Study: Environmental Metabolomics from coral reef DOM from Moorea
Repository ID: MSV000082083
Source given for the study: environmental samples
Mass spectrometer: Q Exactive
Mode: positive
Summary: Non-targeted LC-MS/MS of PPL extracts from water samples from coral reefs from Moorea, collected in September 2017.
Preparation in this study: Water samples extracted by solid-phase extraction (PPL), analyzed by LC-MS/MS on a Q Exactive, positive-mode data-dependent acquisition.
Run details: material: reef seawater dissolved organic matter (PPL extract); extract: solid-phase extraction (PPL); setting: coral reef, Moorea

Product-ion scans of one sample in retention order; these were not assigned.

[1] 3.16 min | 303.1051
303.1049 100
285.1536 1
271.0781 1
243.1381 1
225.1273 1
183.1177 1
169.0489 1
142.0868 1
125.0602 1
123.0447 1
111.0442 1
109.0652 1
101.0600 1
91.0544 1
86.0967 1
84.0810 1
83.0495 1
81.0703 1

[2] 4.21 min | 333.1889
333.1855 100
315.1672 3
315.1274 4
301.1520 3
301.1175 3
269.1179 3
157.1014 3
141.0548 3
131.0856 3
127.0750 3
119.0857 3
113.0598 3
111.0442 3
109.0649 3
97.0648 3
95.0492 3
93.0700 4
81.0700 3

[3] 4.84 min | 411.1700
394.1498 54
393.1545 100
376.1445 51
375.1440 82
357.1316 54
347.1496 66
347.1127 47
329.1380 99
315.1227 58
301.1427 66
287.1283 74
283.1329 52
255.1399 56
241.1236 62
199.1123 47
189.0915 49
159.1171 49
123.0805 54

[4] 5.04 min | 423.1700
405.1532 100
391.1443 55
387.1414 64
377.1610 44
359.1501 70
345.1364 49
341.1393 44
327.1227 48
313.1430 53
299.1285 49
281.1167 57
271.1328 48
241.1228 44
229.1233 46
189.0911 43
157.1014 44
119.0854 43
109.0648 47

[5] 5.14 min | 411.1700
394.1493 74
393.1521 100
379.1446 60
376.1418 82
375.1416 81
365.1616 67
347.1502 86
333.1336 75
329.1385 65
315.1228 98
301.1435 66
287.1277 76
269.1174 60
241.1230 67
227.1080 67
215.1079 62
187.1119 60
157.1013 59

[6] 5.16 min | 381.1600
363.1459 100
349.1384 45
345.1709 68
345.1360 49
335.1498 65
317.1389 97
303.1235 52
299.1276 51
289.1443 54
285.1122 48
271.1329 67
257.1179 68
243.1380 47
229.1226 75
215.1068 56
213.1276 46
187.1121 51
173.0961 44

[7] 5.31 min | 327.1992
327.2002 100
309.1918 31
277.1642 30
263.1272 26
249.1112 28
203.1067 27
193.0865 27
189.0915 34
175.0757 27
173.0629 26
159.1171 26
147.0806 30
145.1015 37
141.0370 43
133.1015 26
111.0266 26
107.0858 25
97.0108 27

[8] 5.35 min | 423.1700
405.1525 100
391.1410 65
387.1878 55
387.1385 63
377.1606 69
359.1521 73
345.1349 66
341.1393 58
327.1242 55
317.1392 54
299.1280 68
271.1324 67
253.1224 66
211.1121 53
201.0916 59
189.0912 55
173.0963 53
109.0650 62

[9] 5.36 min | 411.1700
394.1487 56
393.1553 86
376.1412 60
375.1407 72
361.1272 53
347.1519 100
333.1342 64
329.1384 73
315.1230 90
305.1390 51
301.1436 77
287.1280 69
273.1457 50
273.1175 51
269.1171 81
241.1231 65
227.1071 53
185.0963 49

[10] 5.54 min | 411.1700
394.1485 67
393.1496 100
376.1438 65
375.1412 81
361.1271 79
347.1498 74
333.1337 75
329.1383 70
315.1232 80
301.1435 65
283.1334 64
273.1116 67
269.1171 77
241.1233 90
231.1015 62
227.1077 82
215.1069 62
199.1120 64

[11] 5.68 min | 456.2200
447.3457 44
439.1487 53
421.1978 79
421.1382 100
403.1810 89
403.1368 49
393.1505 57
375.1849 59
375.1401 54
361.1662 48
361.1266 51
357.1704 60
347.1490 49
343.1537 63
343.1207 52
329.1390 40
315.1228 44
301.1437 50

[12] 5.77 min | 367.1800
367.1756 100
349.1662 89
331.1546 75
303.1595 88
303.1234 49
289.1436 70
289.1080 48
285.1488 65
271.1332 67
257.1178 67
243.1384 79
243.1023 56
229.1223 69
215.1074 61
201.0910 50
173.0963 58
159.1170 50
157.1013 67
